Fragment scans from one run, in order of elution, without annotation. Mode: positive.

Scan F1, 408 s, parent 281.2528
mz,intensity
95.0898,999
81.0749,757
109.1051,572
133.1048,561
93.0739,430
107.0901,407
83.0908,398
121.1035,380
147.1215,365
135.1201,350
119.0892,345
149.1355,343
97.1057,226
161.1358,218
105.0737,203
91.0599,194
151.1166,184
245.2290,181

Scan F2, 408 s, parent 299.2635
mz,intensity
95.0894,999
109.1056,659
81.0740,574
135.1200,516
121.1046,484
133.1042,456
83.0907,396
93.0746,392
147.1202,385
107.0899,369
119.0888,366
149.1363,350
97.1053,306
161.1367,301
123.1207,227
263.2404,202
105.0741,190
69.0751,187

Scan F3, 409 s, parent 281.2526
mz,intensity
95.0901,999
81.0745,759
109.1052,751
133.1046,544
121.1045,455
93.0742,453
107.0891,450
119.0896,443
147.1194,394
83.0902,375
97.1047,336
135.1197,312
161.1356,292
105.0735,286
123.1201,276
91.0584,259
149.1353,250
69.0757,215

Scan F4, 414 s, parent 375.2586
mz,intensity
151.0783,999
191.1096,169
163.0792,110
152.0825,101
177.0930,95
205.1239,86
149.0617,76
123.0475,75
337.2036,74
355.2149,63
203.1103,40
93.0746,38
192.1138,36
95.0882,36
123.0849,35
165.0969,33
150.0752,32
137.0652,29

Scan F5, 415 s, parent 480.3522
mz,intensity
165.0942,999
184.0776,589
480.3480,557
104.1110,348
205.1249,301
125.0039,227
231.1416,216
425.3419,203
337.2039,198
181.0297,180
355.2162,161
177.0944,149
137.1368,148
166.0981,145
109.1041,133
240.1000,129
95.0905,128
219.1420,124

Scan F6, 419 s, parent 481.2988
mz,intensity
317.2468,999
165.0946,759
481.2930,707
187.0390,416
184.0756,360
104.1121,270
318.2509,257
205.1244,247
125.0025,157
181.0271,146
86.1018,144
231.1399,122
479.2806,116
425.3435,112
149.0995,111
355.2153,104
191.1080,90
95.0883,88

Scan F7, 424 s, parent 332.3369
mz,intensity
240.2712,999
332.3336,967
91.0588,796
241.2749,126
92.0624,72

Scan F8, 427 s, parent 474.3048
mz,intensity
474.3005,999
165.0943,531
438.2908,433
438.7920,287
205.1264,154
439.2883,83
231.1433,80
139.0284,75
95.0894,74
223.1345,73
133.1063,72
203.1070,72
135.1211,72
166.0980,67
191.1101,65
149.0988,64
131.0751,62
201.1012,53

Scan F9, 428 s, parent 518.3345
mz,intensity
482.3146,999
184.0764,805
515.3279,725
515.3616,591
482.8127,470
117.0945,383
131.0744,356
489.3290,342
103.0424,290
483.3230,285
433.2424,283
516.3191,283
516.3696,269
165.0952,260
95.0906,246
194.1142,242
213.1643,235
159.1191,201

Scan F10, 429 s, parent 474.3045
mz,intensity
474.3010,999
438.2891,459
165.0940,246
438.7908,167
205.1274,76
230.1238,69
201.0994,62
439.2979,56
131.0730,52
191.1073,48
133.1071,43
175.1513,42
151.0795,41
107.0897,39
121.1055,39
95.0903,39
166.0984,37
471.3377,36

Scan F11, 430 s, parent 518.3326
mz,intensity
518.3264,999
515.3704,58
117.0945,44
482.3141,31
516.3725,29
175.1367,28
482.8212,27
489.3262,25
516.3401,25
184.0764,24
317.1578,21
515.2793,21
103.0410,20
489.8237,16
313.1963,15
375.1962,14
99.0843,13
415.2337,12

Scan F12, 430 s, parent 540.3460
mz,intensity
540.3401,999
504.3287,46
419.2325,38
117.0967,36
511.3424,30
477.2686,29
303.1411,28
361.1819,20
103.0433,19
99.0854,17
429.2924,16
142.9436,15
184.0744,14
313.1985,14
135.1196,12
535.3080,12
497.3378,12

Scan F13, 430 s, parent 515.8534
mz,intensity
514.2650,999
513.3531,907
175.1357,769
513.3232,753
489.3266,419
514.3224,414
117.0943,410
375.2014,317
157.1272,260
317.1626,258
482.3124,258
433.2451,251
489.8227,232
163.1480,215
482.8185,213
95.0879,208
512.3002,201
161.1359,189

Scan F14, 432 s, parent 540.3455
mz,intensity
540.3401,999
497.3600,243
498.3675,68
151.0795,41
477.2739,34
147.0641,33
119.0892,32
504.8357,31
117.0945,30
511.8342,27
175.1338,26

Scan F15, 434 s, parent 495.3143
mz,intensity
495.3085,999
155.0143,28
98.9894,18
467.3114,16
493.2891,16
467.8145,13
165.0957,11
184.0756,10
116.0755,9
86.1013,9
117.0942,9
194.0899,8
313.2042,8
333.2442,7
331.2250,7
345.2397,7
447.2658,7
147.1190,6

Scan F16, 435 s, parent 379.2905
mz,intensity
123.0478,999
361.2740,157
333.2773,134
137.0636,88
151.0770,85
353.2036,81
109.1062,55
163.0831,49
97.0678,48
149.0634,48
339.2235,46
124.0499,44
377.2745,43
362.2784,37

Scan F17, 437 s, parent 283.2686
mz,intensity
135.1205,999
107.0894,933
121.1050,776
93.0744,722
97.1056,706
83.0904,679
95.0899,678
149.1362,579
81.0746,480
163.1522,479
97.0686,470
109.1050,429
125.0994,424
139.1152,399
69.0756,372
111.0837,355
153.1298,340
177.1674,282

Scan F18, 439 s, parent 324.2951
mz,intensity
95.0898,999
81.0747,889
306.2820,821
109.1054,589
93.0742,304
133.1053,260
121.1054,259
67.0599,257
307.2687,240
147.1200,230
107.0900,217
79.0594,201
119.0899,185
91.0591,176
105.0743,173
69.0751,172
62.0662,154
123.1216,152

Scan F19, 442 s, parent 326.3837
mz,intensity
326.3804,999
186.2248,217
187.2286,25
184.2090,22
95.0898,13
81.0750,10
306.2807,9
109.1050,6

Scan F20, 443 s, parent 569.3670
mz,intensity
569.3610,999
175.1356,41
117.0948,36
165.0941,31
361.1825,31
419.2263,30
540.3568,26
477.2640,25
103.0431,24
533.3510,23
535.3094,17
540.8569,14
233.1788,14
303.1420,13
87.0483,11
131.0751,10
541.3676,9
534.3538,9

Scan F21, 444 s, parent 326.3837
mz,intensity
326.3806,999
186.2249,232
187.2281,27
184.2093,22
95.0893,8
306.2828,7
81.0754,6

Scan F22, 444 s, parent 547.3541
mz,intensity
547.3483,999
184.0762,69
487.2821,35
117.0949,32
433.2405,28
518.8488,27
545.3417,25
518.3436,25
491.2864,24
175.1352,18
375.1978,17
103.0439,15
389.2567,15
104.1098,14
519.3503,14
317.1584,12
511.8452,12
87.0487,12

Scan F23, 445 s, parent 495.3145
mz,intensity
495.3089,999
493.2899,91
131.0748,80
492.2790,47
184.0718,30
155.0165,27
461.2780,22
479.3346,18
95.0903,17
104.1113,17
103.0795,17
136.0742,16

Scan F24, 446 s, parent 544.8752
mz,intensity
375.2000,999
543.3647,934
103.0443,899
543.3002,863
518.3416,788
433.2387,688
519.3434,678
117.0945,648
389.2518,613
487.3072,567
104.1120,512
131.0734,472
146.9879,472
511.3510,472
175.1399,447
121.1049,412
542.3474,412
415.2463,397

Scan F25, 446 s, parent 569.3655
mz,intensity
569.3631,999
419.2315,48
477.2649,32
103.0413,31
175.1355,30
533.3506,29
535.3138,25
567.3537,23
165.0962,22
117.0967,21

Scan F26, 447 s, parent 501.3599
mz,intensity
501.3559,999
499.3330,82
499.3800,70
467.3104,31
467.8148,25
131.0738,23
498.3576,16
468.3119,13
337.2766,9
453.2239,9
189.1214,9
194.1054,8
483.3481,8
230.1240,8

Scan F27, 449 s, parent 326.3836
mz,intensity
326.3800,999
186.2246,226
187.2280,32
184.2089,24
81.0744,10
95.0896,7

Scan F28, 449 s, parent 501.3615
mz,intensity
501.3564,999
499.3776,131
499.3426,72
467.3037,60
87.0480,27
208.1014,27
498.3399,27
499.2934,24
467.8083,20
131.0752,20
279.1542,17
189.1667,16
99.0828,16

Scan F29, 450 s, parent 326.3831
mz,intensity
326.3803,999
186.2252,240
187.2276,37
184.2096,27
95.0892,9
105.0740,7
93.0755,6

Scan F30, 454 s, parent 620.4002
mz,intensity
620.3962,999
117.0947,52
165.0963,43
175.1358,31
579.3353,21
591.3969,20
591.8869,19
255.1602,18
540.0052,17
87.0489,16
233.1766,16
103.0428,16
331.2085,16
131.0772,16
405.2112,15
347.1710,13
584.3880,13
617.4422,13

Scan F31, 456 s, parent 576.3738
mz,intensity
576.3688,999
117.0954,32
547.3660,26
276.0674,26
175.1346,25
433.2388,22
491.2854,19
103.0423,17
87.0482,16
375.1990,15
549.3279,15
313.2047,14
157.1256,12
540.3571,11
317.1570,11
389.2460,11
235.2083,10
108.0914,10

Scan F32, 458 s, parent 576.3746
mz,intensity
576.3690,999
276.0667,32
117.0952,30
175.1381,26
375.2008,23
103.0434,22
547.3651,18
433.2445,18
253.2195,18
161.0853,16
235.2103,16
547.8685,15
491.2827,13
233.1792,13
549.3279,13
317.1637,13
313.1978,12
548.3703,12

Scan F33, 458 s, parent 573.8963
mz,intensity
276.0678,999
547.3673,944
175.1358,869
117.0957,836
375.2023,801
103.0436,754
433.2461,646
491.2886,544
255.1590,518
99.0860,434
549.3253,390
235.2099,385
233.1737,363
115.0803,345
313.1970,339
317.1618,275
87.0499,271
492.2832,253

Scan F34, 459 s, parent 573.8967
mz,intensity
117.0958,999
175.1344,879
547.3627,697
157.1257,627
276.0683,613
433.2424,560
375.2030,492
103.0428,472
549.3244,400
491.2779,351
547.8705,317
161.0818,315
217.1965,315
255.1594,304
233.1772,282
99.0841,278
540.3541,249
389.2582,247

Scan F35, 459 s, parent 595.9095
mz,intensity
117.0951,999
175.1350,785
233.1770,688
593.3530,535
419.2351,531
569.8918,491
103.0451,471
592.8942,458
592.3945,451
462.2744,435
361.1983,421
95.0896,394
309.2406,391
477.2697,351
569.3798,311
79.0691,301
131.0741,287
147.1206,287

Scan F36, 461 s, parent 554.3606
mz,intensity
554.3542,999
525.3577,65
117.0953,33
525.8527,25
87.0488,23
505.3033,22
389.2134,20
175.1369,20
447.2664,18
233.1787,17
145.0888,15
331.1736,15
389.2520,15
526.3613,14
371.2061,12
157.1062,11
117.0577,11
495.3303,11

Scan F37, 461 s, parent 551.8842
mz,intensity
525.3540,999
175.1369,638
117.0959,555
447.2590,526
389.2120,480
157.1056,384
59.0575,297
505.2961,277
331.2117,248
549.3725,245
117.0567,230
133.0876,214
263.2040,205
87.0487,201
354.0781,198
525.8578,192
233.1843,190
371.2356,190

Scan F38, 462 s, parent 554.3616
mz,intensity
554.3550,999
525.3541,50
117.0957,38
447.2556,29
525.8475,26
175.1373,22
389.2148,20
331.2108,19
313.1951,17
505.3000,16
145.0886,14
117.0608,14
313.2759,14
389.2518,13
526.3539,12
371.2425,11
331.1727,10
390.2205,10

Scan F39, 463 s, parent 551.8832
mz,intensity
525.3513,999
447.2582,651
117.0948,645
505.2949,476
313.1963,425
389.2230,420
525.8486,407
117.0588,394
87.0487,325
175.1393,290
233.1793,251
390.2199,246
131.0772,218
371.2357,218
145.0868,200
103.0778,195

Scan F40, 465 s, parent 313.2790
mz,intensity
95.0902,999
81.0750,938
109.1052,799
133.1053,716
121.1056,662
83.0909,639
107.0891,611
97.1061,515
147.1206,467
123.1208,448
161.1368,433
149.1357,425
119.0902,412
135.1201,404
93.0745,382
105.0737,381
91.0581,351
97.0702,302

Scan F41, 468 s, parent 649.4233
mz,intensity
649.4159,999
335.2575,46
117.0947,36
175.1361,35
647.4430,34
579.3300,29
637.3782,26
99.0865,21
389.2535,21
103.0436,19
233.1756,19
157.1062,19
347.1723,17
463.2596,17
471.3744,17
646.4680,15
521.2919,15
331.2103,15

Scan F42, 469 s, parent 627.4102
mz,intensity
627.4020,999
117.0952,60
175.1359,41
535.3047,30
598.4020,27
419.2239,26
233.1751,21
593.3521,21
389.2503,19
361.1855,19
99.0841,19
477.2655,15
447.2884,14
598.9084,13
103.0438,13
186.1253,12
594.3596,11
313.1973,11

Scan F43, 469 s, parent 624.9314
mz,intensity
622.0294,999
117.0949,420
175.1369,355
233.1763,218
103.0424,207
477.2707,195
623.0327,189
598.3987,184
419.2244,181
621.4192,179
593.3479,158
361.1872,150
535.3058,147
157.1069,135
371.2467,94
331.2075,92
389.2522,91
157.1249,90

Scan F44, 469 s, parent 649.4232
mz,intensity
649.4152,999
471.3838,112
117.0949,63
175.1360,46
647.4140,36
233.1771,31
335.2615,31
463.2553,31
646.4729,30
472.3863,30
521.2897,29
157.1066,29
579.3418,27
157.1233,24
103.0442,22
347.1726,21
637.3811,21
405.2100,21

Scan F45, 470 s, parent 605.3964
mz,intensity
605.3881,999
165.0941,113
117.0953,30
433.2411,29
175.1356,26
576.3860,23
103.0432,20
491.2827,20
375.1982,19
549.3237,18
313.1998,15
576.8900,14
233.1763,14
431.3931,13
603.4124,12
166.0977,11
317.1603,11
389.2500,11

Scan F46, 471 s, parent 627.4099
mz,intensity
627.4014,999
175.1359,50
117.0937,45
593.3519,33
389.2532,29
477.2665,28
361.1840,27
598.3942,21
103.0446,20
131.0755,20
115.0794,19
535.3012,15
335.1905,15
147.0689,14
233.1775,13
419.2284,13
598.9039,12
331.2079,12

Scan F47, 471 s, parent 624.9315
mz,intensity
622.0256,999
117.0962,226
621.4162,199
623.0308,153
175.1374,143
598.4012,120
621.9157,110
361.1819,107
419.2244,104
103.0415,98
593.3520,94
540.0043,92
99.0840,85
279.2351,80
313.2030,68
623.3720,63
157.1224,60
205.1082,56

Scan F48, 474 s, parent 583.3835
mz,intensity
583.3748,999
554.3735,48
554.8710,39
117.0933,39
175.1360,29
447.2601,26
117.0578,22
545.3640,15
555.3754,14
505.3029,14
448.2616,14
563.3397,14
389.2120,13
99.0829,13
331.1730,12
389.2448,12
331.2121,12
339.2939,12

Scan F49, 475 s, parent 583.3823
mz,intensity
583.3751,999
389.2120,48
554.3698,35
117.0944,30
505.2945,29
563.3428,29
447.2565,26
331.1747,22
175.1373,19
554.8805,19
313.1978,18
233.1747,13
117.0579,12
157.1263,12
157.1042,12
339.2909,12
555.3860,11
99.0837,10

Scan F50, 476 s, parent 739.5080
mz,intensity
737.4838,999
737.9869,884
263.1409,502
459.3575,469
86.1009,377
120.0840,314
116.0746,241
460.3600,175
175.1371,144
233.1729,141
346.2735,129
364.2888,112
117.0933,104
261.1623,102
477.3684,92
478.3675,66
624.4395,59
108.0909,55

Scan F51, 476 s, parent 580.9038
mz,intensity
117.0941,999
554.3738,860
554.8728,608
389.2206,563
563.3465,559
505.2876,436
175.1343,400
117.0603,361
447.2544,347
331.1756,345
81.0372,275
339.2896,272
99.0844,250
578.3888,243
157.1261,216
157.1061,198
255.1614,191
577.3928,186

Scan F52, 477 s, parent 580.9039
mz,intensity
554.3691,999
117.0965,910
175.1376,773
233.1787,757
313.2028,752
554.8810,725
447.2610,668
545.3658,641
564.3427,589
157.1069,583
99.0845,568
389.2231,526
117.0579,515
563.3338,510
577.3907,494
505.2987,489
389.2530,442
578.3914,436

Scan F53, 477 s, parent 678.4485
mz,intensity
175.1364,999
117.0954,673
347.1719,393
675.4401,309
186.1273,291
99.0852,285
637.3718,281
642.4184,256
131.0741,237
157.1121,234
405.2057,229
313.2036,223
81.0363,218
233.1765,212
642.9283,198
87.0480,196
649.4429,182
676.4523,175

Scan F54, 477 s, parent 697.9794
mz,intensity
117.0950,999
175.1367,837
694.4654,761
694.9679,412
233.1787,406
186.1282,350
389.2542,299
623.3600,260
103.0429,239
313.2033,239
391.1956,232
671.9480,219
565.3221,217
87.0480,213
108.0913,213
671.4439,210
681.4052,210
447.2965,184

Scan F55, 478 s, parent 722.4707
mz,intensity
722.4655,999
117.0956,103
175.1360,91
313.2039,38
233.1782,37
693.9631,37
186.1279,36
157.1250,35
667.3882,34
87.0490,31
609.3488,30
389.2545,29
103.0415,28
89.0639,22
319.1383,22
215.1494,19
719.4843,19
131.0735,18

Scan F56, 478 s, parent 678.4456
mz,intensity
678.4372,999
117.0956,69
175.1370,55
405.2119,29
233.1781,29
637.3775,27
157.1261,26
87.0495,24
157.1091,22
103.0426,21
108.0903,20
186.1285,18
649.4242,18
371.2449,17
347.1699,17
99.0846,16
649.9368,15
579.3389,15

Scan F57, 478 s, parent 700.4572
mz,intensity
700.4507,999
117.0949,72
233.1781,39
175.1357,38
99.0848,29
157.1061,28
186.1266,27
333.1549,22
681.4002,22
671.9570,21
671.4547,21
391.2003,20
449.2349,20
565.3277,18
623.3645,18
331.2122,18
115.0795,17
158.0801,16

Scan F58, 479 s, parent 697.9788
mz,intensity
694.4636,999
117.0955,848
175.1367,599
694.9633,596
233.1788,517
623.3618,455
681.4079,433
693.9683,417
391.1929,403
87.0486,305
507.2839,300
389.2507,286
671.4507,273
99.0851,266
157.1252,260
313.1980,253
447.2981,224
449.2405,224

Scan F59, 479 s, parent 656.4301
mz,intensity
656.4243,999
117.0964,49
175.1375,38
233.1775,25
593.3559,22
419.2277,22
651.3968,22
157.1251,22
313.2007,19
186.1265,18
477.2691,18
535.3111,17
103.0427,17
99.0850,17
361.1849,15
389.2563,15
81.0363,14
87.0476,14

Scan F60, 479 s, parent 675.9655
mz,intensity
117.0946,999
175.1378,661
233.1773,329
389.2526,305
99.0853,291
405.2118,281
579.3353,272
672.4494,259
103.0428,257
157.1259,253
157.1064,251
347.1703,251
313.1998,247
637.3810,233
649.4419,230
186.1288,220
87.0487,218
521.2877,197

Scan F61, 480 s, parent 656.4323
mz,intensity
656.4246,999
117.0945,60
175.1372,46
477.2686,22
313.2034,21
535.3128,20
233.1743,20
361.1840,19
593.3495,19
419.2285,19
627.4214,19
103.0440,18
147.0683,16
389.2540,16
157.1086,16
651.3989,14
87.0482,13
627.9291,13

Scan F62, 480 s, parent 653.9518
mz,intensity
175.1358,999
117.0940,998
477.2670,475
103.0438,472
233.1784,418
651.3892,409
593.3492,381
419.2272,370
186.1257,289
157.1272,288
361.1885,288
157.1061,276
313.2019,270
650.4387,256
535.3109,250
205.1094,247
652.3928,236
99.0842,230

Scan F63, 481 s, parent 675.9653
mz,intensity
117.0950,999
175.1364,731
672.4500,593
672.9568,409
233.1797,402
579.3374,382
103.0446,349
313.2018,308
347.1668,295
463.2564,290
637.3792,268
186.1284,248
405.2096,229
99.0854,225
389.2496,222
133.0887,209
649.4450,209
291.2195,206

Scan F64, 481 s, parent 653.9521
mz,intensity
117.0957,999
175.1358,784
651.3994,489
233.1762,440
186.1278,416
389.2513,403
103.0441,398
627.4189,397
650.4431,374
419.2269,363
477.2690,363
535.3090,327
593.3556,306
205.1094,298
652.3976,251
627.9299,238
331.2121,224
650.9413,222

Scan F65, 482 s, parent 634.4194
mz,intensity
634.4116,999
117.0953,50
175.1367,40
549.3207,31
491.2852,26
433.2431,24
103.0430,23
375.1995,20
186.1284,20
605.9082,17
607.3725,15
99.0846,14
389.2538,14
605.4092,13
233.1767,13
331.2095,13
115.0788,12
157.1096,12

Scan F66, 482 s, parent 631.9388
mz,intensity
117.0944,999
175.1359,536
607.3657,366
605.4103,357
233.1783,318
103.0432,312
549.3245,269
491.2839,261
157.1240,253
375.2023,239
87.0480,226
628.4212,204
433.2412,199
99.0857,180
133.0901,172
605.9128,158
157.1076,150
371.2422,136

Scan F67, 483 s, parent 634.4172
mz,intensity
634.4092,999
117.0948,55
605.4093,28
549.3245,28
175.1357,24
375.1986,24
607.3607,23
491.2814,23
433.2414,22
103.0431,21
157.1082,20
317.1570,20
389.2521,17
605.9084,14
331.2092,14
161.0850,12
186.1302,12
313.2024,11

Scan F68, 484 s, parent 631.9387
mz,intensity
117.0949,999
175.1369,780
233.1765,599
605.4116,597
433.2405,570
375.1991,503
103.0421,482
628.4250,481
491.2822,445
549.3198,405
629.4329,381
157.1055,345
108.0898,322
317.1612,319
605.9059,310
313.1986,307
628.9258,307
161.0844,283

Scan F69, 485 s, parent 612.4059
mz,intensity
612.3972,999
117.0942,67
175.1360,52
279.2333,46
447.2561,37
583.4007,34
117.0587,32
563.3426,30
505.2982,28
184.0762,24
233.1796,23
389.2513,21
583.9010,21
261.2253,19
447.2946,18
186.1267,18
609.3525,15
331.2083,15

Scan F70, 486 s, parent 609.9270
mz,intensity
117.0951,999
175.1344,960
583.3940,700
157.1262,620
117.0584,603
233.1773,573
389.2137,531
447.2591,531
505.3036,518
583.8941,506
331.2019,459
389.2481,457
279.2322,440
606.7325,371
607.4011,360
563.3389,346
313.1936,338
291.2198,335

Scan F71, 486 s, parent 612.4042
mz,intensity
612.3973,999
583.3929,44
117.0943,36
447.2569,35
279.2341,32
583.8997,28
389.2168,24
389.2563,21
175.1365,20
117.0595,19
505.3054,17
563.3394,16
233.1761,15
603.4113,13
609.3389,13
157.1025,13
331.2177,12
584.3945,12

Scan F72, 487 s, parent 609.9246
mz,intensity
117.0948,999
583.8992,656
175.1368,615
583.3920,536
389.2505,468
447.2575,452
117.0576,411
606.3994,390
389.2177,371
279.2350,330
563.3404,273
233.1782,258
607.4064,258
313.2053,243
607.4581,235
505.2961,218
99.0833,209
584.4017,194

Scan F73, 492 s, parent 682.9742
mz,intensity
117.0962,999
175.1379,773
233.1794,506
157.1253,457
103.0435,391
419.2280,337
679.4484,306
593.3533,303
389.2516,296
477.2704,258
535.3043,255
361.1852,231
651.3950,230
447.2925,223
108.0910,220
652.3948,217
186.1277,199
313.2021,193

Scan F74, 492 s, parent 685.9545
mz,intensity
685.9473,999
117.0951,102
175.1359,60
593.3537,49
651.3924,46
157.1071,43
361.1858,43
477.2672,43
389.2527,40
535.3127,40
103.0428,39
419.2260,38
233.1776,34
157.1262,32
447.2959,26
652.3950,25
313.2024,22
656.4440,22

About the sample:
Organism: Mus musculus
Mass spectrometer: impact
Health: healthy
Treatment: uninfected control
Infection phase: post
Latitude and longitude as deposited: 32.84 N, 117.26 W
Extract: 50% methanol
Material: feces
Time: day 3 post-infection
Method: LC-MS C18 positive ESI, maXis Impact
